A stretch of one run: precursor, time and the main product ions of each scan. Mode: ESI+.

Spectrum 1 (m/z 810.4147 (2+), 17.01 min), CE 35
308.172  4; 609.281  81; 665.842  26; 666.344  21; 666.846  8; 679.840  78; 680.342  58; 680.842  21; 681.345  6; 722.384  19; 722.886  15; 723.387  6; 727.874  6; 736.382  100; 736.883  74; 737.384  26; 737.887  6; 787.905  16; 788.407  11; 788.908  5; 792.896  4; 793.394  7; 994.488  8; 995.488  4; 1065.523  15; 1066.526  9; 1164.592  38; 1165.596  24; 1166.599  8; 1221.613  18; 1222.618  14; 1223.618  5

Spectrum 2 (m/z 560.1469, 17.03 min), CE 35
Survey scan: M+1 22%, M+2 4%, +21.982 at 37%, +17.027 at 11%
190.036  5; 208.046  100; 209.051  7; 235.180  24; 370.099  5

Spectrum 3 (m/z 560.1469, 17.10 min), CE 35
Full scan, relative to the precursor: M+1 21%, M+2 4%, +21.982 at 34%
190.036  5; 208.046  100; 209.051  8; 235.180  21; 370.099  5

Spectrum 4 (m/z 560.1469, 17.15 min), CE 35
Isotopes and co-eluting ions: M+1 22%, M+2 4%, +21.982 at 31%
190.036  5; 208.046  100; 209.051  7; 235.180  20; 370.099  5

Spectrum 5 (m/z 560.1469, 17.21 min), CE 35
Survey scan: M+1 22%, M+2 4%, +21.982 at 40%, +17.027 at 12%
190.036  5; 208.046  100; 209.051  7; 235.180  21; 370.099  5

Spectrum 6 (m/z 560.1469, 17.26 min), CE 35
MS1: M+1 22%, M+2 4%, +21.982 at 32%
190.036  4; 208.046  100; 209.051  7; 235.180  18; 370.099  5

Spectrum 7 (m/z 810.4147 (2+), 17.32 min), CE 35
308.172  4; 609.281  96; 665.842  27; 666.343  21; 666.846  8; 679.840  76; 680.342  58; 680.842  22; 681.344  5; 722.384  19; 722.886  15; 723.388  6; 727.376  5; 727.873  6; 736.382  100; 736.883  72; 737.385  27; 737.886  6; 787.904  15; 788.406  11; 788.907  5; 792.896  5; 793.394  7; 793.894  4; 994.486  8; 995.487  5; 1065.523  16; 1066.525  9; 1164.591  36; 1165.596  23; 1166.599  8; 1221.614  19; 1222.617  13; 1223.618  6

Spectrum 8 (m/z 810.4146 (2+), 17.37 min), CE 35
609.281  86; 665.842  25; 666.343  20; 666.845  8; 679.840  73; 680.342  56; 680.842  20; 681.344  5; 722.384  19; 722.886  14; 723.387  5; 727.875  6; 736.382  100; 736.883  69; 737.385  26; 737.887  5; 787.904  15; 788.406  11; 788.906  4; 792.897  4; 793.393  7; 793.894  4; 994.487  7; 995.488  5; 1065.523  16; 1066.526  9; 1164.591  36; 1165.596  23; 1166.599  7; 1221.613  18; 1222.618  13; 1223.619  5

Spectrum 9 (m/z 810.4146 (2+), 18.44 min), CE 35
308.172  5; 609.281  87; 665.842  23; 666.343  19; 666.846  7; 679.840  73; 680.342  54; 680.842  21; 681.343  4; 722.384  17; 722.886  14; 723.387  5; 727.873  5; 736.382  100; 736.883  68; 737.385  26; 737.888  4; 787.904  16; 788.406  12; 788.907  4; 792.897  4; 793.393  7; 793.894  5; 994.486  7; 1065.523  15; 1066.526  8; 1164.592  33; 1165.596  22; 1166.600  7; 1221.613  16; 1222.617  11; 1223.619  4

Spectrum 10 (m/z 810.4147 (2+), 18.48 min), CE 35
308.172  4; 609.281  91; 665.842  23; 666.343  19; 666.846  7; 679.840  71; 680.342  56; 680.842  20; 722.384  17; 722.886  14; 723.387  6; 727.874  5; 736.382  100; 736.883  71; 737.385  25; 737.885  4; 787.905  16; 788.406  11; 788.908  4; 792.898  4; 793.394  7; 793.894  4; 994.487  8; 995.489  4; 1065.523  15; 1066.527  8; 1164.591  35; 1165.596  22; 1166.598  7; 1221.613  16; 1222.618  12; 1223.617  5

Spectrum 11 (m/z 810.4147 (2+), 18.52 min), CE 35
308.172  4; 609.281  100; 665.842  24; 666.344  19; 666.846  8; 679.840  73; 680.341  55; 680.842  20; 681.345  5; 722.384  17; 722.886  14; 723.388  6; 727.874  5; 736.382  99; 736.883  69; 737.385  24; 737.887  5; 787.905  15; 788.406  10; 788.906  4; 792.897  4; 793.394  7; 994.487  7; 1065.523  14; 1066.525  8; 1164.591  35; 1165.596  22; 1166.599  7; 1221.613  17; 1222.618  12; 1223.619  5

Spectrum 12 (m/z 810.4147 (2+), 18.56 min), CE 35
609.281  73; 665.842  25; 666.344  21; 666.846  8; 679.840  76; 680.342  56; 680.842  20; 681.344  5; 722.384  17; 722.886  15; 723.388  5; 727.873  5; 736.382  100; 736.883  68; 737.385  26; 737.887  6; 787.905  15; 788.407  11; 788.907  4; 792.897  4; 793.393  7; 994.487  8; 995.489  4; 1065.523  15; 1066.526  9; 1164.592  36; 1165.596  23; 1166.600  8; 1221.614  17; 1222.618  13; 1223.618  5

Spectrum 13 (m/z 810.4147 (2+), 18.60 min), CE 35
609.281  100; 665.842  19; 666.343  16; 666.846  7; 679.840  63; 680.341  50; 680.842  17; 722.384  15; 722.886  13; 723.388  5; 727.873  5; 736.382  86; 736.882  60; 737.384  22; 787.905  14; 788.406  10; 793.393  6; 793.893  4; 994.486  7; 1065.523  13; 1066.525  7; 1164.591  30; 1165.595  19; 1166.598  6; 1221.612  14; 1222.616  10; 1223.618  4

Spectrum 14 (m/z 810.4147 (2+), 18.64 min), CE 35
609.281  82; 665.842  23; 666.344  20; 666.846  7; 679.840  73; 680.341  55; 680.842  20; 681.346  4; 722.384  18; 722.886  15; 723.388  5; 727.874  5; 736.382  100; 736.883  70; 737.384  24; 737.886  4; 787.905  15; 788.406  10; 788.907  4; 793.393  7; 994.487  7; 1065.523  15; 1066.526  9; 1164.591  35; 1165.595  21; 1166.599  7; 1221.612  16; 1222.618  12; 1223.616  5

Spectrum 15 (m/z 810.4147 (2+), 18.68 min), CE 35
308.172  4; 609.281  58; 665.843  32; 666.344  25; 666.846  10; 679.840  85; 680.342  65; 680.842  24; 681.345  7; 722.385  21; 722.886  16; 723.388  6; 727.377  5; 727.875  6; 736.383  100; 736.883  76; 737.385  33; 737.887  8; 787.906  15; 788.407  11; 788.908  5; 792.896  4; 793.395  7; 793.894  5; 994.487  9; 995.490  5; 1065.523  18; 1066.527  10; 1164.592  43; 1165.596  28; 1166.599  9; 1221.614  23; 1222.618  16; 1223.618  6

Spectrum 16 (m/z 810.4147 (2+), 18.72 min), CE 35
308.172  4; 609.281  79; 665.842  28; 666.344  22; 666.846  9; 679.840  78; 680.342  61; 680.842  21; 681.344  6; 722.384  20; 722.886  15; 723.388  6; 727.376  4; 727.874  6; 736.382  100; 736.883  73; 737.385  27; 737.887  6; 787.905  15; 788.406  11; 788.907  5; 792.897  4; 793.394  7; 793.893  5; 994.486  9; 995.489  5; 1065.524  17; 1066.526  9; 1164.591  39; 1165.596  25; 1166.599  9; 1221.613  21; 1222.617  15; 1223.618  5

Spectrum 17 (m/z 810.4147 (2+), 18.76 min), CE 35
609.281  87; 665.842  25; 666.343  20; 666.846  9; 679.840  72; 680.342  57; 680.842  20; 681.345  5; 722.384  18; 722.886  14; 723.387  5; 727.377  4; 727.875  6; 736.382  100; 736.883  69; 737.385  27; 737.887  5; 787.905  16; 788.406  10; 788.907  5; 792.897  5; 793.393  7; 994.487  8; 995.488  4; 1065.523  15; 1066.526  9; 1164.591  35; 1165.596  22; 1166.599  7; 1221.614  17; 1222.618  13; 1223.619  5

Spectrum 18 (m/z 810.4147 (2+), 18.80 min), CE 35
308.172  4; 609.281  64; 665.843  22; 666.344  19; 666.845  7; 679.840  69; 680.342  54; 680.842  20; 681.345  4; 722.385  16; 722.886  14; 723.389  6; 727.376  4; 727.874  5; 736.382  100; 736.883  68; 737.385  23; 737.887  4; 787.905  15; 788.407  11; 792.897  4; 793.394  6; 994.487  7; 1065.523  14; 1066.527  8; 1164.591  33; 1165.596  22; 1166.598  7; 1221.614  15; 1222.617  12; 1223.618  5

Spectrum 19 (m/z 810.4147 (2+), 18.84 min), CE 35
609.281  73; 665.842  23; 666.344  20; 666.845  8; 679.840  74; 680.342  55; 680.842  19; 681.345  5; 722.385  19; 722.886  14; 723.388  5; 727.874  5; 736.382  100; 736.883  69; 737.385  23; 737.886  5; 787.905  16; 788.406  11; 788.908  4; 792.897  4; 793.394  7; 994.487  7; 1065.523  15; 1066.526  9; 1164.591  35; 1165.596  22; 1166.599  7; 1221.613  17; 1222.617  12; 1223.620  5

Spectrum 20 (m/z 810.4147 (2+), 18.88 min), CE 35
609.281  88; 665.842  24; 666.343  20; 666.845  7; 679.840  75; 680.341  57; 680.842  20; 681.344  5; 722.384  18; 722.886  15; 723.388  6; 727.377  4; 727.874  5; 736.382  100; 736.883  70; 737.385  25; 737.887  5; 787.905  16; 788.406  11; 788.908  4; 792.897  4; 793.393  6; 793.895  4; 994.487  8; 995.488  4; 1065.523  15; 1066.525  9; 1164.591  35; 1165.595  23; 1166.598  7; 1221.613  18; 1222.618  12; 1223.618  5

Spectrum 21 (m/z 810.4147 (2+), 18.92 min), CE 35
308.172  4; 609.281  93; 665.842  28; 666.344  21; 666.846  8; 679.840  77; 680.341  59; 680.842  24; 681.345  6; 722.384  18; 722.886  16; 723.388  6; 727.376  4; 727.874  6; 736.382  100; 736.883  71; 737.385  28; 737.886  6; 787.904  14; 788.406  11; 788.907  4; 792.897  4; 793.394  7; 994.486  8; 995.488  4; 1065.523  17; 1066.526  10; 1164.591  38; 1165.596  24; 1166.599  8; 1221.613  20; 1222.617  14; 1223.618  5

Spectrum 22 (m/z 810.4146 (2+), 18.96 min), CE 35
308.172  4; 609.281  66; 665.842  28; 666.344  23; 666.846  9; 679.840  79; 680.342  59; 680.842  23; 681.344  6; 722.385  19; 722.886  16; 723.388  6; 727.377  4; 727.874  6; 736.382  100; 736.883  73; 737.385  30; 737.887  6; 787.905  15; 788.407  11; 788.908  5; 792.897  4; 793.394  7; 793.892  4; 994.488  9; 995.488  4; 1065.523  17; 1066.526  10; 1164.592  40; 1165.596  24; 1166.599  9; 1221.613  21; 1222.618  15; 1223.620  6

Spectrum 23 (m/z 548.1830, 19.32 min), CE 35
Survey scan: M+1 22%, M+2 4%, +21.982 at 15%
165.065  10; 178.072  15; 196.083  100; 197.087  5; 235.180  52; 358.136  35

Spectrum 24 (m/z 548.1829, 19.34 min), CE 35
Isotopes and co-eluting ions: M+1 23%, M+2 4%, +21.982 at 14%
165.065  11; 178.072  15; 196.083  100; 197.087  5; 358.136  34; 376.038  32

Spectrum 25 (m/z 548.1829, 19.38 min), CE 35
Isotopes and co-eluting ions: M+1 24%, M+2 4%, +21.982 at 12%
165.065  11; 178.072  15; 196.083  100; 197.087  5; 358.136  34; 376.038  34

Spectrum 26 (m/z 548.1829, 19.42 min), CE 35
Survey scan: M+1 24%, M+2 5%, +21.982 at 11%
165.065  11; 178.072  15; 196.083  100; 197.087  5; 358.136  34; 376.038  32

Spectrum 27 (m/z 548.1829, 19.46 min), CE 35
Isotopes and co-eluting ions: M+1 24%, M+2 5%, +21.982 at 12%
165.065  11; 178.072  15; 196.083  100; 197.087  5; 358.136  33; 376.038  25

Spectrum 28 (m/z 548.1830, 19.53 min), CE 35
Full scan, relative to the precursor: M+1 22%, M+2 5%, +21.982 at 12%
165.065  10; 178.072  14; 196.083  100; 197.087  5; 358.136  35; 376.038  31

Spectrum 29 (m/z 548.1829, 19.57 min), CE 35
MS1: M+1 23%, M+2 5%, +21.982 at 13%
165.065  10; 178.072  15; 194.067  5; 196.083  100; 358.136  36; 376.038  37

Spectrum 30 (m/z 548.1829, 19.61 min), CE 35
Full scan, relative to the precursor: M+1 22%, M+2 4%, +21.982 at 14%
165.065  10; 178.072  14; 196.083  100; 197.087  5; 358.136  35; 376.038  37

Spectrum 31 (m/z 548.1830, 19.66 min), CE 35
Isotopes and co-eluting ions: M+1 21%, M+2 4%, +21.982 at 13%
165.065  11; 178.072  15; 196.083  100; 197.087  4; 358.136  34; 376.038  34

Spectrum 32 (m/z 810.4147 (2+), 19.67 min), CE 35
609.281  100; 665.842  23; 666.343  19; 666.846  7; 679.840  71; 680.341  54; 680.842  20; 681.345  4; 722.384  18; 722.886  14; 723.388  6; 727.377  4; 727.875  4; 736.382  98; 736.883  68; 737.385  25; 737.887  4; 787.905  15; 788.406  11; 788.908  4; 792.897  5; 793.394  7; 994.487  7; 1065.523  14; 1066.526  8; 1164.591  33; 1165.596  21; 1166.598  7; 1221.613  16; 1222.617  12; 1223.617  4

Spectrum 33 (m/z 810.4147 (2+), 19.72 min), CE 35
308.172  4; 609.281  66; 665.842  23; 666.344  20; 666.846  8; 679.840  74; 680.342  54; 680.842  20; 681.346  5; 722.384  18; 722.886  14; 723.388  6; 727.376  4; 727.874  5; 736.382  100; 736.883  67; 737.385  24; 737.886  5; 787.905  15; 788.407  11; 788.909  4; 792.896  4; 793.393  6; 793.892  4; 994.486  7; 995.490  4; 1065.523  15; 1066.526  9; 1164.591  34; 1165.596  22; 1166.599  8; 1221.613  16; 1222.617  12; 1223.615  5

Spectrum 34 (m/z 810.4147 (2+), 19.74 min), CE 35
609.281  80; 665.842  24; 666.343  21; 666.846  8; 679.840  75; 680.342  56; 680.842  21; 681.346  5; 722.385  17; 722.886  13; 723.387  6; 727.875  5; 736.382  100; 736.883  69; 737.385  26; 737.886  6; 787.905  15; 788.406  10; 788.908  4; 792.897  4; 793.394  7; 994.488  7; 995.489  4; 1065.523  15; 1066.527  9; 1164.592  35; 1165.596  22; 1166.599  7; 1221.613  18; 1222.617  13; 1223.617  5

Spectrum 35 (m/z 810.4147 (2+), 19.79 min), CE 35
609.281  100; 665.842  26; 666.343  21; 666.846  8; 679.840  74; 680.341  55; 680.842  21; 681.344  6; 722.384  18; 722.886  15; 723.387  6; 727.874  6; 736.382  97; 736.883  68; 737.384  27; 737.887  6; 787.905  15; 788.406  11; 788.907  4; 793.394  7; 994.486  8; 1065.523  15; 1066.525  9; 1164.591  37; 1165.596  24; 1166.598  8; 1221.613  19; 1222.617  15; 1223.617  5

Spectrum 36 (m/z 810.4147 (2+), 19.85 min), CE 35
609.281  100; 665.842  19; 666.343  17; 666.845  7; 679.840  61; 680.341  47; 680.842  16; 722.384  14; 722.886  12; 723.388  4; 727.873  5; 736.382  86; 736.882  59; 737.384  21; 787.905  13; 788.406  9; 793.393  6; 994.486  6; 1065.524  12; 1066.526  7; 1164.591  28; 1165.596  19; 1166.598  6; 1221.613  13; 1222.617  10

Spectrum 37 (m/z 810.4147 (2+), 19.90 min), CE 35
609.281  100; 665.842  24; 666.343  19; 666.846  7; 679.840  71; 680.342  55; 680.842  20; 681.344  5; 722.384  17; 722.886  14; 723.388  6; 727.873  5; 736.382  95; 736.883  66; 737.385  24; 737.887  5; 787.905  15; 788.406  10; 788.908  5; 792.896  4; 793.393  6; 793.892  4; 994.486  7; 1065.522  14; 1066.526  9; 1164.591  35; 1165.596  22; 1166.597  7; 1221.613  16; 1222.617  12; 1223.618  5

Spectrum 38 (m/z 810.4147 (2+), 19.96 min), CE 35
308.172  4; 609.281  85; 665.842  27; 666.343  21; 666.845  8; 679.840  77; 680.341  58; 680.842  21; 681.345  5; 722.384  18; 722.886  15; 723.387  6; 727.377  4; 727.874  5; 736.382  100; 736.883  69; 737.385  26; 737.887  6; 787.905  15; 788.406  12; 788.907  5; 792.897  4; 793.393  7; 793.894  4; 994.487  8; 995.490  4; 1065.523  16; 1066.526  9; 1164.591  36; 1165.596  24; 1166.600  8; 1221.613  19; 1222.617  13; 1223.619  5

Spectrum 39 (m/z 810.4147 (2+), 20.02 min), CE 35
308.172  4; 609.281  100; 665.842  26; 666.344  19; 666.846  8; 679.840  72; 680.342  57; 680.842  20; 681.345  4; 722.384  18; 722.886  14; 723.387  6; 727.376  4; 727.873  5; 736.382  100; 736.883  72; 737.385  25; 737.886  5; 787.905  17; 788.407  11; 788.907  4; 792.897  4; 793.393  8; 793.893  4; 994.487  8; 995.487  4; 1065.522  15; 1066.525  9; 1164.591  36; 1165.596  23; 1166.599  7; 1221.613  17; 1222.617  13; 1223.619  5

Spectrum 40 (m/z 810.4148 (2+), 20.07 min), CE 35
308.172  4; 609.281  95; 665.842  24; 666.343  18; 666.846  8; 679.840  72; 680.342  54; 680.842  20; 681.345  4; 722.384  18; 722.886  13; 723.387  6; 727.874  6; 736.382  100; 736.882  69; 737.385  25; 737.887  4; 787.905  16; 788.406  12; 788.908  5; 792.897  5; 793.393  7; 994.486  8; 1065.523  14; 1066.527  9; 1164.591  34; 1165.596  22; 1166.600  7; 1221.613  15; 1222.617  12; 1223.617  4

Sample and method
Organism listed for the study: Synechocystis sp. PCC 6803
Acquired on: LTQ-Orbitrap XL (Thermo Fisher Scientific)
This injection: organism: Synechocystis sp. PCC 6803; strain: PCC 6803
Title: Synechocystis sp. metabolite analysis
Accession: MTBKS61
